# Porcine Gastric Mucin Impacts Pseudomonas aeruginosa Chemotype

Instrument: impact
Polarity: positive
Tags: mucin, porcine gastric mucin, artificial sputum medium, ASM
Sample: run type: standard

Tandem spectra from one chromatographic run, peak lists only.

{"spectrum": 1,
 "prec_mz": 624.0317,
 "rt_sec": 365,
 "mz_values": [331.9539, 351.9600, 393.9702, 413.9745, 415.9718, 455.9852, 475.9912, 477.9876, 540.0049, 558.0156, 622.0287, 624.0344],
 "intensity_values": [1, 1, 3, 1, 1, 2, 3, 4, 10, 3, 100, 2]}

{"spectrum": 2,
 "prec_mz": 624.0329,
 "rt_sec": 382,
 "mz_values": [331.9525, 351.9588, 393.9688, 413.9757, 415.9721, 455.9868, 475.9928, 477.9893, 540.0051, 541.0045, 558.0148, 622.0289, 624.0294],
 "intensity_values": [2, 1, 3, 2, 1, 2, 3, 4, 11, 1, 4, 100, 2]}

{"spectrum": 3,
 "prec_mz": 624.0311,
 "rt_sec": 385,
 "mz_values": [331.9528, 393.9689, 413.9734, 415.9707, 455.9879, 475.9907, 477.9884, 540.0049, 541.0078, 558.0157, 622.0286, 624.0318],
 "intensity_values": [1, 3, 1, 1, 2, 3, 4, 11, 2, 3, 100, 2]}

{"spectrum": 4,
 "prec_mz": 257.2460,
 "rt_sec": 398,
 "mz_values": [79.0546, 89.0192, 101.9499, 112.1097, 119.0718, 122.9352, 130.0635, 133.0496, 143.9986, 147.0687, 153.0199, 160.0756, 162.0476, 175.0623, 176.0659, 180.1104, 188.0683, 201.1051],
 "intensity_values": [2, 1, 3, 1, 2, 1, 2, 5, 2, 21, 2, 2, 2, 100, 10, 1, 12, 1]}

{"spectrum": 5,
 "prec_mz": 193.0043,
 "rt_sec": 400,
 "mz_values": [74.9284, 93.0670, 105.0709, 111.0156, 116.9326, 129.0682, 134.9570, 135.0419, 149.9449, 151.9416, 156.1689, 169.0753, 176.1269, 191.0910],
 "intensity_values": [67, 22, 32, 20, 19, 20, 18, 84, 19, 28, 18, 100, 15, 23]}

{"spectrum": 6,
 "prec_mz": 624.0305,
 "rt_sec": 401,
 "mz_values": [393.9694, 413.9756, 415.9719, 455.9875, 475.9913, 477.9905, 540.0046, 541.0055, 558.0165, 622.0290, 624.0316],
 "intensity_values": [3, 2, 2, 2, 2, 4, 11, 1, 3, 100, 2]}

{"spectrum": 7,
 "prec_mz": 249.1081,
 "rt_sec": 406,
 "mz_values": [81.0688, 83.0210, 97.9911, 129.9872, 133.9663, 135.9647, 137.0602, 143.1085, 147.1151, 149.9365, 152.9715, 157.0290, 169.9947, 175.0043, 176.1119, 193.1223, 209.9585, 228.2344],
 "intensity_values": [5, 8, 6, 4, 24, 5, 8, 5, 4, 8, 8, 17, 4, 5, 5, 100, 4, 4]}

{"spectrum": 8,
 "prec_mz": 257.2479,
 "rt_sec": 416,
 "mz_values": [77.0380, 91.0530, 99.9439, 121.0312, 130.0660, 135.0646, 147.0674, 151.1465, 158.9274, 162.0549, 175.0620, 188.0695, 202.0864],
 "intensity_values": [1, 2, 2, 1, 3, 1, 20, 1, 1, 4, 100, 19, 2]}

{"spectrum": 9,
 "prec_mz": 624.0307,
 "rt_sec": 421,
 "mz_values": [331.9519, 351.9576, 393.9687, 413.9763, 415.9718, 455.9850, 475.9927, 477.9884, 540.0045, 541.0037, 558.0145, 622.0292, 624.0325],
 "intensity_values": [1, 1, 3, 1, 1, 2, 3, 3, 11, 1, 4, 100, 2]}

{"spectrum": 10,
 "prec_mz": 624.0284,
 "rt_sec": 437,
 "mz_values": [331.9537, 351.9600, 393.9708, 413.9768, 415.9724, 455.9858, 475.9938, 477.9881, 540.0060, 541.0088, 558.0150, 622.0294, 624.0325],
 "intensity_values": [1, 1, 2, 1, 1, 2, 2, 4, 11, 2, 3, 100, 2]}

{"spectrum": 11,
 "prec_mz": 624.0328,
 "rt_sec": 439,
 "mz_values": [331.9538, 393.9721, 413.9758, 415.9724, 455.9895, 475.9929, 477.9878, 540.0051, 558.0154, 622.0294, 624.0340],
 "intensity_values": [1, 2, 2, 1, 2, 2, 3, 11, 4, 100, 2]}

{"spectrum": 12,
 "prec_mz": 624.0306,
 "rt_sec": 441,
 "mz_values": [331.9537, 393.9694, 413.9758, 415.9716, 455.9868, 475.9932, 477.9883, 540.0057, 558.0152, 622.0293, 624.0345],
 "intensity_values": [1, 3, 2, 2, 2, 2, 4, 11, 4, 100, 2]}
